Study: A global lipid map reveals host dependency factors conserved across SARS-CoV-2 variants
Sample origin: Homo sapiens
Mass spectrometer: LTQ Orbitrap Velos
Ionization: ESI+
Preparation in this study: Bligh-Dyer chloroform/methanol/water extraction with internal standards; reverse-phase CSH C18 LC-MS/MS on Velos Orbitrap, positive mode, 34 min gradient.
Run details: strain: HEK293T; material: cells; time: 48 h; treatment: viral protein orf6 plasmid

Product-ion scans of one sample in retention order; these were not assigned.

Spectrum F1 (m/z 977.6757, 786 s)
|m/z|Intensity (%)|
|---|---|
|928.8602|100|
|717.4142|97|
|685.4987|61|
|941.6690|58|
|694.7546|55|
|479.4691|53|
|895.4473|49|
|823.6564|38|
|920.5046|35|
|917.7509|34|
|713.7629|32|
|339.1080|31|
|750.3597|28|
|947.4777|28|

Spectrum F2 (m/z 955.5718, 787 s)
|m/z|Intensity (%)|
|---|---|
|899.5930|100|
|677.3884|76|
|925.6122|60|
|695.4924|54|
|663.5262|40|
|927.6609|20|
|873.7210|19|
|895.4758|13|
|937.7323|12|
|936.6948|10|
|657.5328|9|
|736.4597|8|
|821.7973|7|
|843.4371|7|

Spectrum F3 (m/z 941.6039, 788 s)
|m/z|Intensity (%)|
|---|---|
|662.5654|100|
|661.5662|42|
|663.5443|33|
|632.5527|12|
|631.5303|5|
|633.6595|5|

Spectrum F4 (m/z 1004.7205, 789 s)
|m/z|Intensity (%)|
|---|---|
|731.6237|100|
|675.4534|96|
|689.2824|86|
|693.2791|85|
|824.1134|51|
|922.6494|50|
|878.3666|50|
|692.1233|49|
|921.1013|45|
|335.3457|44|
|889.4954|42|
|674.6521|42|
|819.5425|41|
|583.3304|38|

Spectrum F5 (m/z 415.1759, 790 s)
|m/z|Intensity (%)|
|---|---|
|309.1266|100|
|249.1091|60|
|107.0157|59|
|219.0899|52|
|159.0402|52|
|231.0583|33|
|201.0595|24|
|213.0677|16|
|188.9770|14|
|149.0315|14|
|397.3699|10|
|267.1676|10|
|171.0760|10|
|161.1620|7|

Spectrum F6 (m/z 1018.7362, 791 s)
|m/z|Intensity (%)|
|---|---|
|955.6005|100|
|958.7690|40|
|933.4348|27|
|740.4785|22|
|639.4926|19|
|936.5851|17|
|695.5238|15|
|973.5994|14|
|925.6447|12|
|1001.6516|11|
|693.1560|10|
|671.6638|10|
|849.0558|10|
|678.1969|10|

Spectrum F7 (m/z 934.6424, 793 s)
|m/z|Intensity (%)|
|---|---|
|749.2120|100|
|731.5186|31|
|899.7126|23|
|693.4721|18|
|527.3503|11|
|805.6110|11|
|583.4527|7|
|692.4359|7|
|787.6458|6|
|675.4456|6|
|747.8521|6|
|637.3796|5|
|804.9121|5|
|843.6918|5|

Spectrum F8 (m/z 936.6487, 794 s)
|m/z|Intensity (%)|
|---|---|
|751.2757|100|
|750.4295|58|
|733.5407|54|
|732.5097|35|
|694.3848|35|
|659.5049|32|
|901.6924|32|
|695.4739|21|
|748.3629|19|
|805.7877|17|
|862.1902|16|
|676.4124|12|
|636.9908|12|
|845.6518|12|

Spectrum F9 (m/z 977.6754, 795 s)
|m/z|Intensity (%)|
|---|---|
|919.4651|100|
|732.1829|63|
|917.5248|61|
|717.5757|53|
|959.5817|46|
|629.1981|44|
|861.8581|42|
|685.5151|36|
|620.5023|34|
|759.5532|33|
|649.4489|23|
|339.2230|21|
|493.3624|19|
|669.1954|18|

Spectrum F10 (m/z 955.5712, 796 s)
|m/z|Intensity (%)|
|---|---|
|899.5593|100|
|843.6028|20|
|677.4955|5|
|900.1989|5|

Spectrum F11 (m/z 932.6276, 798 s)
|m/z|Intensity (%)|
|---|---|
|787.6451|100|
|850.2941|96|
|897.8720|87|
|871.0809|69|
|826.5928|58|
|672.7101|45|
|540.7622|43|
|844.7421|37|
|900.4941|37|
|657.1985|34|
|872.6235|32|
|889.7879|31|
|635.3564|30|
|228.2427|30|

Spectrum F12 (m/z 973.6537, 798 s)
|m/z|Intensity (%)|
|---|---|
|917.7001|100|
|843.5475|92|
|667.2805|79|
|955.7401|69|
|859.2654|64|
|916.1583|53|
|931.3316|48|
|920.7618|45|
|571.3005|44|
|884.9750|38|
|891.5253|37|
|930.0907|35|
|717.4288|35|
|869.8594|31|
